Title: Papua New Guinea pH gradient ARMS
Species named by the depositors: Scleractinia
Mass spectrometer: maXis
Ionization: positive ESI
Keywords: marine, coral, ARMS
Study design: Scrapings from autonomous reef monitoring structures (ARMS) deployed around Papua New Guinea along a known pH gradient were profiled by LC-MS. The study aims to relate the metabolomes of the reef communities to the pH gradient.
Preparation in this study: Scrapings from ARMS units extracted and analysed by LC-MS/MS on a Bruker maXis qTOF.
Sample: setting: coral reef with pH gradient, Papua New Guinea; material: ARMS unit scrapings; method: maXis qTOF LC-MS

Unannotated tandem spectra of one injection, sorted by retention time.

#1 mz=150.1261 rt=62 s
m/z:
150.124,136.109,135.104,134.943,134.097,134.022,120.080,116.931
relative abundance:
15,22,100,12,45,16,26,10

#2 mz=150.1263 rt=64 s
m/z:
150.126,148.104,139.039,136.131,136.108,135.165,135.102,134.096,132.082,121.084,120.076,93.071
relative abundance:
37,15,5,21,36,5,100,69,17,14,35,22

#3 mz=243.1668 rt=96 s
m/z:
199.169,198.168,197.193,197.164,190.970,180.929,178.909,176.942,168.055,154.937,152.956,152.106,151.964,142.053,141.962,128.112,117.107,116.106,115.051,114.953,110.069,101.946
relative abundance:
10,21,21,100,12,11,11,14,12,12,12,15,12,17,12,10,11,12,11,10,11,10

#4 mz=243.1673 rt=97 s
m/z:
243.168,237.092,200.909,199.864,198.170,197.891,197.253,197.162,186.938,169.045,156.920,153.067,152.101,144.964,126.128,116.106,114.955,108.992,96.042
relative abundance:
25,8,6,5,20,5,9,100,9,13,5,9,10,8,8,21,7,13,10

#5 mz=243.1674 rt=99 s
m/z:
243.164,207.943,201.945,198.168,197.164,197.130,196.917,191.947,185.092,174.896,170.113,152.105,150.056,143.115,136.933,136.915,133.971,132.996,125.060,124.114,98.095,97.084
relative abundance:
13,12,17,23,100,13,16,14,12,12,12,12,13,14,12,14,11,12,15,13,13,13

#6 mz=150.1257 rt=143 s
m/z:
146.036,136.108,135.103,134.094,121.084,120.082,117.931,110.012,109.083,108.086
relative abundance:
13,14,100,38,12,27,11,12,10,15

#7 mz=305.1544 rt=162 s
m/z:
305.153,269.971,252.943,241.099,237.886,233.916,220.061,212.911,209.861,207.045,190.008,189.041,180.876,151.004,147.868,145.907,137.061,130.031,129.954,122.056,112.050,97.074
relative abundance:
100,11,13,14,10,14,9,10,14,11,5,8,8,12,6,13,11,13,12,7,8,14

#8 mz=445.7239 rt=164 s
m/z:
441.078,392.721,392.020,391.177,386.186,384.147,326.921,297.146,276.184,275.175,273.114,273.106,258.144,241.136,227.107,215.137,188.139,187.142,142.121,130.102,129.105,102.058
relative abundance:
8,8,8,8,11,8,7,7,8,19,12,14,13,8,10,7,8,100,10,9,11,10

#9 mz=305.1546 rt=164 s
m/z:
305.157,264.068,260.215,252.934,242.184,229.954,225.158,216.890,212.937,206.871,198.925,197.161,189.041,188.918,166.991,163.047,162.131,156.893,155.043,138.128,129.103,127.028
relative abundance:
100,7,10,9,9,10,9,10,9,6,10,24,9,6,10,8,7,7,11,7,11,8

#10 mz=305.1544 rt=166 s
m/z:
305.155,303.141,280.943,262.925,251.922,246.940,245.943,228.185,226.901,221.931,218.161,216.923,202.848,197.162,188.907,182.125,175.043,165.137,162.925,139.030,129.100,120.079
relative abundance:
100,7,7,9,9,7,9,7,7,7,9,8,7,29,7,9,10,7,7,8,8,7

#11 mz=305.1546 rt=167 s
m/z:
305.156,303.148,298.141,275.057,244.910,239.116,225.049,224.101,207.091,197.167,188.077,183.892,173.095,161.066,147.080,144.925,142.121,131.000,129.057,124.996,120.081,116.946
relative abundance:
100,6,6,5,7,5,6,5,5,11,7,5,7,5,5,7,5,6,5,6,6,5

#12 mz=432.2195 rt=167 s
m/z:
421.456,410.246,408.921,384.143,377.213,367.084,359.195,358.129,301.916,292.934,273.102,266.087,248.169,245.108,240.133,202.067,188.147,187.144,167.076,160.092,129.101,115.047
relative abundance:
17,19,18,24,18,17,26,17,18,17,18,16,19,18,62,16,33,100,17,19,40,16

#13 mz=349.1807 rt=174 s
m/z:
349.181,296.130,284.124,282.867,271.916,270.949,242.110,240.885,240.061,233.918,230.945,230.062,223.095,198.939,196.925,194.917,189.035,185.097,183.037,173.123,129.039,101.950
relative abundance:
100,11,9,13,9,9,13,9,11,9,9,10,8,8,8,9,10,8,9,8,9,9

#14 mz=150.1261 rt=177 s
m/z:
150.129,136.102,135.104,134.121,134.095,121.092,120.081,117.058,110.972,107.091,107.075,93.073
relative abundance:
25,11,100,10,79,10,24,8,10,9,13,9

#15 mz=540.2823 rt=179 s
m/z:
451.486,443.223,442.217,441.219,410.706,394.807,344.166,294.180,263.045,248.930,248.114,247.109,213.123,197.127,196.109,195.112,170.138,169.133,167.119,136.075,127.062,126.056
relative abundance:
11,18,21,58,15,13,100,20,10,11,23,47,11,62,13,29,10,50,11,11,11,21

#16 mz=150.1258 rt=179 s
m/z:
150.127,136.106,135.939,135.104,134.119,134.095,134.070,133.086,131.094,122.094,122.058,121.082,120.079,117.071,114.917,108.080,107.074,106.063,106.004,105.058
relative abundance:
30,24,10,100,9,52,14,10,16,8,10,10,43,11,12,12,12,9,14,13

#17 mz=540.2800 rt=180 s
m/z:
496.769,495.705,463.513,451.501,442.219,441.217,393.120,355.108,347.169,346.152,345.168,344.166,294.173,292.135,249.117,248.119,247.115,198.132,197.128,170.139,169.133,126.058
relative abundance:
18,18,16,16,16,70,21,18,16,37,67,85,19,20,18,17,100,17,55,26,67,30

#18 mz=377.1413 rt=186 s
m/z:
377.136,360.139,344.126,334.125,316.132,312.904,303.911,298.943,293.179,245.090,244.088,243.086,237.052,226.119,216.077,200.080,172.085,169.037,144.904,140.039,136.075,127.031
relative abundance:
26,25,17,18,17,17,20,19,18,20,29,100,18,24,32,26,40,17,21,19,20,20

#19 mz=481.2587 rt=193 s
m/z:
481.263,451.876,440.246,400.051,384.217,380.349,370.156,363.789,360.064,355.670,332.156,305.934,301.836,283.146,254.017,208.109,208.043,201.123,199.172,184.078,135.118,125.082
relative abundance:
100,7,6,5,5,8,8,6,6,8,5,5,8,6,5,6,7,7,5,6,7,7

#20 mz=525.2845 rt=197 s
m/z:
525.292,499.313,463.178,456.100,408.852,407.011,395.962,388.045,384.943,356.139,351.139,343.182,338.204,335.862,277.942,205.128,197.126,185.159,169.138,164.103,120.011,107.972
relative abundance:
100,15,12,18,14,12,16,13,15,17,12,13,12,13,12,15,12,14,16,13,14,16

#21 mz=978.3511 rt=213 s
m/z:
978.359,976.680,976.549,976.348,976.045,934.735,908.748,897.039,875.250,874.726,866.675,845.434,695.861,658.024,631.267,602.533,289.924,211.155,181.082,144.057,107.964,68.896
relative abundance:
16,100,22,15,12,11,21,12,27,12,19,19,10,13,4,12,19,16,17,12,16,10

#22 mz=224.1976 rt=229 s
m/z:
224.201,222.213,222.187,214.185,213.202,212.200,208.202,208.171,202.095,201.182,173.150,167.025,166.139,160.140,159.132,158.966,154.093,152.949,152.146,132.107,101.949,96.082
relative abundance:
100,5,11,6,6,6,12,6,7,9,6,5,6,6,7,6,5,6,6,5,19,8

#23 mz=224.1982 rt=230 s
m/z:
224.201,210.186,208.206,201.178,196.171,188.156,187.161,183.134,179.002,164.045,154.912,154.140,153.992,142.979,141.956,141.058,125.118,121.108,101.950,98.980,96.080,93.070
relative abundance:
100,9,9,4,5,4,4,4,5,4,4,4,4,8,5,5,5,4,11,4,8,4

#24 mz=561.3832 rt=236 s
m/z:
561.390,523.311,449.396,448.391,448.246,447.394,437.536,434.196,429.427,426.915,404.162,346.093,316.870,303.152,302.144,300.907,267.033,249.103,207.060,202.059,178.992,149.024
relative abundance:
12,15,12,55,12,100,15,9,14,18,11,14,11,10,9,18,18,13,22,15,9,23

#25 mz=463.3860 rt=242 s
m/z:
463.390,461.466,461.413,450.267,447.964,446.381,445.382,427.372,425.810,323.104,313.852,256.903,255.078,238.215,238.175,237.988,203.096,197.905,189.159,171.119,144.012,139.005
relative abundance:
100,8,16,7,7,7,21,7,6,6,7,7,6,7,8,8,6,9,6,8,7,6

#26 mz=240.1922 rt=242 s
m/z:
234.178,231.942,231.200,223.223,223.193,222.243,222.185,217.189,209.189,208.187,195.192,194.190,193.957,187.166,187.141,173.146,166.139,159.149,131.123,101.952,97.098,93.070
relative abundance:
12,12,14,11,11,12,58,12,20,88,20,100,11,21,10,23,26,14,13,12,12,13

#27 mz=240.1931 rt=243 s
m/z:
240.193,233.892,232.187,222.184,217.184,216.203,208.185,206.185,202.186,194.190,187.155,179.149,159.122,158.949,147.119,134.944,129.051,124.109,117.106,114.960,112.110,88.954
relative abundance:
11,10,12,40,11,41,74,10,10,100,11,13,11,9,10,13,11,10,12,10,10,11

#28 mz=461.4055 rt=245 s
m/z:
459.388,446.242,445.282,443.395,432.212,386.249,294.186,293.118,274.922,262.932,246.859,245.071,243.062,240.126,236.203,223.185,222.219,222.189,214.156,208.210,197.074,133.109
relative abundance:
76,71,67,67,83,65,87,70,94,71,65,98,67,71,100,98,97,84,84,76,89,92

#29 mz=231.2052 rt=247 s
m/z:
231.209,224.201,223.190,222.209,222.186,217.193,216.182,210.190,209.190,208.193,197.172,190.047,170.968,158.931,132.927,131.116,123.118,118.913,115.096,109.101,98.097,96.082
relative abundance:
100,18,15,9,10,16,9,10,12,8,9,8,8,7,7,8,7,8,9,7,9,8

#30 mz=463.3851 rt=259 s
m/z:
463.390,461.414,460.403,446.383,445.380,420.427,401.223,373.234,369.892,351.181,350.882,347.020,337.926,317.118,287.949,260.951,256.909,248.977,238.181,223.054,218.082,208.170
relative abundance:
100,14,12,27,31,16,16,12,14,12,15,14,12,17,12,16,15,14,13,12,13,13

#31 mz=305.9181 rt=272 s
m/z:
273.175,271.136,261.073,260.854,259.217,258.135,252.956,250.947,236.933,231.115,228.926,185.889,175.117,171.116,170.061,157.012,147.082,143.995,139.985,123.078
relative abundance:
55,64,45,30,97,75,42,80,91,38,48,94,61,65,100,61,49,70,72,100

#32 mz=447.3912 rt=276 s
m/z:
447.392,369.183,297.107,296.130,277.142,275.118,275.062,258.947,238.214,236.197,224.196,223.183,222.181,212.199,210.186,210.140,197.915,188.879,164.095,118.973,109.064,105.071
relative abundance:
100,13,15,11,9,13,11,9,12,12,13,13,11,10,10,8,10,9,10,13,13,10

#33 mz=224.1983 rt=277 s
m/z:
224.201,222.157,215.194,208.205,206.184,195.162,181.120,175.143,169.050,158.966,142.974,138.035,134.941,125.116,115.952,114.921,112.112,109.000,105.076,101.951,95.085,91.061
relative abundance:
100,12,11,24,12,19,13,12,12,14,16,17,13,18,15,16,15,12,14,19,18,17

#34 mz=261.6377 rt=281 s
m/z:
254.207,254.077,253.132,251.114,244.130,235.141,232.954,226.125,226.077,213.163,212.026,206.110,194.093,168.014,165.037,163.064,160.977,159.008,91.055
relative abundance:
69,64,89,76,74,89,69,82,66,64,67,69,74,100,67,85,69,75,79

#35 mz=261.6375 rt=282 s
m/z:
255.953,242.281,238.009,235.129,228.773,227.156,222.074,218.047,213.987,211.039,210.133,205.123,203.053,202.064,198.950,198.115,185.046,174.951,160.990,149.100,141.028,127.031
relative abundance:
35,38,35,61,48,68,72,54,51,65,84,39,100,71,73,54,85,70,56,73,52,51

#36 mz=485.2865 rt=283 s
m/z:
461.382,439.837,430.294,425.243,419.155,413.286,413.261,412.290,412.264,410.190,403.902,401.012,366.014,365.907,353.171,350.893,319.241,266.107,235.117,226.946,158.087,153.026
relative abundance:
53,69,56,53,59,98,53,100,52,64,64,56,63,62,67,52,51,64,49,52,55,64

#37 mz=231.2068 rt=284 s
m/z:
231.209,228.229,224.201,223.206,222.203,217.197,214.917,213.196,208.205,197.169,196.178,189.165,166.152,161.134,158.926,150.125,150.035,131.089,125.122,125.103,96.087,88.016
relative abundance:
100,5,9,5,5,7,5,5,12,5,5,6,6,6,5,5,5,6,5,5,5,6

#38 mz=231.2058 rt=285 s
m/z:
231.207,224.197,223.187,222.208,222.203,218.202,217.201,209.210,208.203,193.121,181.047,176.143,155.070,135.120,131.086,126.126,121.979,119.088,118.117,117.105,109.104,99.100
relative abundance:
100,21,7,6,11,8,6,8,9,6,6,6,6,7,8,6,7,6,9,6,6,7

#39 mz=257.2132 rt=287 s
m/z:
245.189,237.122,227.096,221.152,183.032,170.022,161.088,154.051,151.145,149.131,142.081,141.049,140.916,136.087,132.118,132.101,128.042,126.975,109.099,107.052,99.081,95.084
relative abundance:
14,12,16,15,13,12,18,12,14,13,18,14,15,12,17,100,16,12,13,14,14,14

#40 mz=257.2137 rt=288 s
m/z:
255.193,250.938,232.922,201.076,197.927,186.095,183.067,176.006,171.062,169.120,167.028,163.093,159.074,144.138,133.102,132.103,127.028,119.089,116.974,112.124,104.988,95.086
relative abundance:
16,17,16,17,15,16,18,18,16,16,25,16,18,16,19,100,21,16,17,20,17,18

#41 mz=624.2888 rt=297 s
m/z:
578.265,550.271,549.266,478.249,477.242,405.260,402.221,357.185,352.170,351.171,350.171,311.171,279.116,267.072,234.072,233.138,231.067,179.048,158.959,141.040,121.071,107.088
relative abundance:
19,24,19,28,100,18,21,20,34,29,35,24,18,19,22,21,22,21,19,18,22,29

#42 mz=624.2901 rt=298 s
m/z:
479.256,478.247,477.242,448.028,392.220,374.213,351.183,350.169,324.218,231.049,201.127,197.058,193.108,189.140,185.163,185.133,184.076,179.044,147.109,145.103,133.100,121.065
relative abundance:
20,27,100,19,29,19,20,35,18,18,19,18,21,18,18,20,19,21,20,18,19,21

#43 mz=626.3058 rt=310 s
m/z:
565.297,552.278,551.290,481.256,480.258,479.261,394.256,377.236,376.229,352.181,333.195,319.231,301.213,248.137,242.074,221.064,182.032,177.081,149.133,133.065,125.056,121.067
relative abundance:
14,15,17,18,29,100,26,23,15,29,13,17,23,15,13,13,13,16,13,14,13,13

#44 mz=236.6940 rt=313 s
m/z:
223.193,222.178,214.171,209.262,194.935,194.912,191.105,189.039,187.158,187.030,181.922,165.058,153.075,149.068,139.007,138.122,134.004,121.106,111.082,107.052,100.996,100.078
relative abundance:
100,14,20,14,14,16,16,17,24,22,16,17,20,21,13,17,16,16,21,16,27,17

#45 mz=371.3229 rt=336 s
m/z:
361.190,341.164,336.172,334.161,311.136,302.158,270.262,269.259,268.260,241.228,241.117,203.050,186.008,180.946,174.991,161.999,157.062,127.143,125.098,124.118,123.078,115.105
relative abundance:
16,11,15,12,12,10,10,27,100,13,12,12,12,10,11,11,12,9,16,9,16,9

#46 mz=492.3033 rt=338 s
m/z:
474.276,448.122,425.197,382.000,350.032,316.161,309.250,298.894,274.251,265.181,258.105,210.911,201.089,192.941,185.072,184.072,181.020,158.963,136.066,125.001,104.106,98.983
relative abundance:
8,9,10,8,11,9,10,10,10,8,9,9,10,9,15,100,10,9,9,8,64,10

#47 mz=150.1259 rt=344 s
m/z:
150.127,136.108,135.103,134.096,121.084,120.081,107.072,94.078
relative abundance:
17,11,100,55,6,25,6,5

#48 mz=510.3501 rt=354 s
m/z:
510.356,508.373,453.312,442.166,416.230,407.205,391.874,368.294,324.895,324.282,305.131,242.938,230.078,207.134,204.963,184.071,181.026,175.956,124.999,105.115,104.107,97.069
relative abundance:
27,13,11,13,15,13,11,11,13,11,12,11,11,12,11,30,11,14,11,16,100,14

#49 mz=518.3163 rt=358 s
m/z:
516.183,462.258,460.245,459.250,459.199,457.237,414.182,391.149,383.258,361.288,331.250,321.103,312.256,287.236,258.103,242.123,233.122,189.126,185.170,184.073,173.095,104.108
relative abundance:
14,15,24,100,15,30,15,14,16,15,16,15,17,16,14,16,14,14,13,24,19,39

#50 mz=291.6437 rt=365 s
m/z:
275.001,240.101,229.997,210.968,203.107,198.962,193.093,192.954,184.071,172.120,168.072,167.043,161.038,158.039,149.037,145.105,135.929,131.089,125.002,123.012,112.992,104.106
relative abundance:
16,20,18,27,16,37,16,39,100,19,17,19,19,17,17,18,18,18,23,16,18,31

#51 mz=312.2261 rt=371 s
m/z:
277.227,268.264,265.108,243.133,237.991,232.891,225.118,219.086,210.970,210.921,209.133,197.902,187.109,169.871,141.028,132.925,118.924,110.104,101.950,98.985,91.059,73.910
relative abundance:
10,13,10,12,11,13,13,11,12,9,9,11,11,15,16,9,9,11,9,100,13,8

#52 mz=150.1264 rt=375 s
m/z:
150.127,136.106,135.104,134.096,121.085,120.080,107.073
relative abundance:
22,13,100,77,4,29,5

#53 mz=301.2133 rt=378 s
m/z:
240.097,228.978,226.086,216.975,212.237,192.958,184.071,180.957,164.085,162.948,159.084,149.007,139.025,136.932,133.101,131.086,130.025,126.003,124.999,118.917,112.992,104.107
relative abundance:
35,40,33,35,34,66,100,35,35,91,37,35,38,64,36,42,51,37,49,34,77,85

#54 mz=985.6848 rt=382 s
m/z:
985.687,857.182,744.516,586.462,585.474,567.470,544.348,516.337,506.365,505.351,504.779,504.526,504.344,483.353,482.400,482.345,453.070,446.273,445.263,118.122,105.109,104.107
relative abundance:
69,10,10,9,10,10,10,10,11,41,12,9,100,11,17,10,9,13,14,14,10,15

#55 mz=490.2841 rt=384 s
m/z:
482.370,451.199,450.194,449.253,448.248,447.248,445.269,431.236,429.238,420.215,369.100,328.294,327.292,274.153,260.173,214.092,194.113,184.074,176.993,133.065,120.966,104.105
relative abundance:
16,17,70,35,88,100,27,18,38,18,19,30,70,16,16,16,16,21,19,17,30,18

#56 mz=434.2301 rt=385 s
m/z:
314.280,313.270,275.334,215.051,161.141,150.000,149.004,148.003,123.116
relative abundance:
4,4,4,5,5,11,9,100,5

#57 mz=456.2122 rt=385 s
m/z:
456.217,454.358,454.195,437.207,418.254,391.129,365.233,358.118,347.164,336.892,336.194,313.274,306.854,288.912,273.037,239.239,202.990,179.140,148.001,145.098,109.102,107.089
relative abundance:
100,3,3,3,2,2,3,2,2,2,2,3,2,2,2,3,2,3,3,3,2,2

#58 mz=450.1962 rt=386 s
m/z:
450.199,435.429,434.185,433.191,432.185,432.034,431.298,430.166,394.143,352.086,351.065,349.211,335.079,324.888,313.184,312.061,300.049,291.031,287.014,282.808,175.036,145.098
relative abundance:
100,2,3,6,10,2,2,2,3,3,2,2,2,2,2,3,3,2,2,3,2,2

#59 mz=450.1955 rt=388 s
m/z:
450.197,432.181,386.263,370.094,352.083,342.209,331.199,324.048,318.185,313.185,295.148,279.085,255.005,238.003,235.211,235.134,218.991,217.985,162.108,148.008,144.100,128.951
relative abundance:
100,12,4,4,4,4,4,4,4,4,4,4,4,4,4,5,4,5,4,4,4,5

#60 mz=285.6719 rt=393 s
m/z:
281.144,274.150,268.167,254.992,250.960,240.030,238.138,228.982,228.977,226.022,210.967,208.003,198.963,192.957,184.072,172.956,166.067,142.074,131.003,112.991,112.015,104.108
relative abundance:
21,21,31,21,20,21,32,36,28,20,75,20,22,66,100,21,23,22,26,49,21,36

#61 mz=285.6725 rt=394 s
m/z:
277.175,258.042,257.129,254.991,244.025,243.130,240.029,236.978,228.979,226.015,217.106,210.968,192.959,184.074,169.055,165.160,162.948,158.036,136.930,125.000,112.990,104.106
relative abundance:
37,34,29,55,42,30,37,43,51,30,30,49,39,100,43,35,42,31,46,32,99,96

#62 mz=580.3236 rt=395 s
m/z:
580.329,521.265,475.247,327.108,314.035,287.209,285.149,277.207,236.988,235.147,221.161,216.981,203.141,199.161,196.064,193.082,153.072,151.084,133.060,131.082,121.102,104.107
relative abundance:
21,24,25,19,19,17,19,18,19,25,18,18,28,18,17,17,18,19,18,22,38,100

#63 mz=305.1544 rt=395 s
m/z:
305.156,302.962,296.063,267.163,247.147,240.098,235.132,229.167,223.104,221.004,217.099,184.070,182.107,171.114,167.040,165.191,149.015,136.927,117.073,112.991,106.051,104.107
relative abundance:
100,14,19,16,13,15,14,14,14,18,14,28,17,13,17,17,16,14,14,26,14,27
